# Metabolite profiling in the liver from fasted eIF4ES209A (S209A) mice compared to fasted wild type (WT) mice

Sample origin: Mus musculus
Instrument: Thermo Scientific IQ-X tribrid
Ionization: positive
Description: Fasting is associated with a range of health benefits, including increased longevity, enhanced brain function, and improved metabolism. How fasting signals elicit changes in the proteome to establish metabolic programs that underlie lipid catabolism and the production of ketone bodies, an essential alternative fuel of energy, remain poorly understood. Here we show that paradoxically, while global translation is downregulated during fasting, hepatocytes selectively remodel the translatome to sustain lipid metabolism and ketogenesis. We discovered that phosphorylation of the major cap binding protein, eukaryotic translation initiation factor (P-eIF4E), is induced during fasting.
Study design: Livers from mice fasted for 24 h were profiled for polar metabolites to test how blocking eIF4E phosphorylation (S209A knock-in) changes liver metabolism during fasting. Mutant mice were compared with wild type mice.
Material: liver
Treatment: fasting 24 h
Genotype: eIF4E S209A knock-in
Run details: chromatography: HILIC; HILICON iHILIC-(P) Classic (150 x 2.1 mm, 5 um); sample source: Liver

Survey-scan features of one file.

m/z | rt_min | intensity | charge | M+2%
280.103 | 8.54 | 5.9e4 | - | -
241.155 | 8.54 | 4.6e4 | - | -
250.094 | 8.54 | 4.6e4 | - | -
349.136 | 8.54 | 4.4e4 | - | -
167.093 | 8.54 | 4.3e4 | - | -
313.177 | 8.54 | 4.1e4 | - | -
272.089 | 8.54 | 4.0e4 | - | -
154.086 | 8.54 | 3.1e4 | - | -
196.081 | 8.54 | 3.0e4 | - | -
226.180 | 8.57 | 3.3e5 | 1 | -
399.145 | 8.57 | 3.0e5 | 1 | -
298.097 | 8.57 | 1.5e5 | - | -
214.108 | 8.57 | 8.3e4 | - | -
291.119 | 8.57 | 8.3e4 | - | -
330.203 | 8.57 | 7.5e4 | - | -
233.915 | 8.57 | 5.7e4 | - | -
383.219 | 8.57 | 5.3e4 | - | -
483.151 | 8.57 | 5.1e4 | - | -
239.032 | 8.57 | 4.7e4 | - | -
233.150 | 8.57 | 4.5e4 | - | -
226.144 | 8.57 | 4.4e4 | - | -
262.092 | 8.57 | 4.3e4 | - | -
150.058 | 8.57 | 3.9e4 | - | -
243.145 | 8.57 | 3.8e4 | - | -
273.120 | 8.57 | 3.8e4 | - | -
157.097 | 8.57 | 3.7e4 | - | -
76.076 | 8.57 | 3.5e4 | - | -
527.077 | 8.57 | 3.4e4 | - | -
294.101 | 8.57 | 3.0e4 | - | -
541.092 | 8.57 | 2.9e4 | - | -
326.127 | 8.59 | 3.1e5 | 1 | -
322.067 | 8.59 | 2.6e5 | - | -
220.064 | 8.59 | 1.4e5 | - | -
394.129 | 8.59 | 1.3e5 | - | -
407.089 | 8.59 | 1.3e5 | - | -
324.060 | 8.59 | 1.2e5 | - | -
292.114 | 8.59 | 8.0e4 | - | -
289.151 | 8.59 | 7.8e4 | - | -
599.162 | 8.59 | 6.7e4 | - | -
615.155 | 8.59 | 5.5e4 | - | -
235.913 | 8.59 | 5.1e4 | - | -
338.041 | 8.59 | 5.0e4 | - | -
277.097 | 8.59 | 3.6e4 | - | -
184.097 | 8.59 | 3.2e4 | - | -
336.166 | 8.59 | 3.1e4 | - | -
258.059 | 8.62 | 3.9e4 | - | -
251.070 | 8.62 | 3.5e4 | - | -
993.225 | 8.64 | 2.4e5 | 1 | 19
497.117 | 8.64 | 1.1e5 | 2 | -
441.104 | 8.64 | 8.7e4 | - | -
312.134 | 8.64 | 8.7e4 | 2 | -
221.077 | 8.64 | 5.7e4 | - | -
367.136 | 8.64 | 4.7e4 | - | -
262.151 | 8.64 | 4.4e4 | - | -
236.077 | 8.67 | 3.7e5 | - | -
490.074 | 8.67 | 1.8e5 | 1 | -
374.130 | 8.67 | 1.7e5 | - | -
182.045 | 8.67 | 1.6e5 | - | -
154.050 | 8.67 | 4.9e4 | - | -
748.299 | 8.67 | 4.3e4 | - | -
371.037 | 8.67 | 4.3e4 | - | -
469.107 | 8.67 | 4.1e4 | - | -
233.067 | 8.67 | 3.7e4 | - | -
569.057 | 8.70 | 3.7e5 | 1 | -
283.046 | 8.70 | 3.2e5 | - | -
164.008 | 8.70 | 1.0e5 | - | -
776.085 | 8.70 | 7.4e4 | - | -
428.011 | 8.70 | 4.7e4 | - | -
710.076 | 8.70 | 4.5e4 | - | -
203.007 | 8.70 | 4.5e4 | - | -
428.072 | 8.70 | 4.5e4 | - | -
118.123 | 8.70 | 3.3e4 | - | -
259.957 | 8.70 | 3.0e4 | - | -
547.984 | 8.70 | 3.0e4 | - | -
292.085 | 8.70 | 2.9e4 | - | -
98.984 | 8.72 | 1.7e5 | - | -
855.067 | 8.72 | 1.6e5 | 1 | -
450.020 | 8.72 | 9.4e4 | - | -
566.196 | 8.72 | 8.0e4 | 1 | -
645.961 | 8.72 | 6.1e4 | - | -
414.885 | 8.72 | 4.5e4 | - | -
613.160 | 8.72 | 3.8e4 | - | -
196.961 | 8.72 | 3.5e4 | - | -
107.008 | 8.72 | 3.4e4 | - | -
476.094 | 8.72 | 3.2e4 | - | -
335.074 | 8.75 | 4.5e5 | 1 | 5
283.602 | 8.75 | 1.5e5 | 2 | -
234.145 | 8.75 | 7.4e4 | - | -
360.111 | 8.75 | 4.9e4 | - | -
233.042 | 8.75 | 3.8e4 | - | -
73.796 | 8.75 | 3.4e4 | - | -
332.590 | 8.75 | 2.9e4 | - | -
639.125 | 8.77 | 9.3e4 | 1 | -
159.077 | 8.77 | 6.2e4 | - | -
359.104 | 8.77 | 5.9e4 | - | -
351.123 | 8.77 | 5.1e4 | - | -
311.126 | 8.77 | 4.4e4 | - | -
273.120 | 8.80 | 3.8e4 | - | -
176.165 | 8.82 | 3.7e5 | 1 | -
263.124 | 8.82 | 1.7e5 | - | -
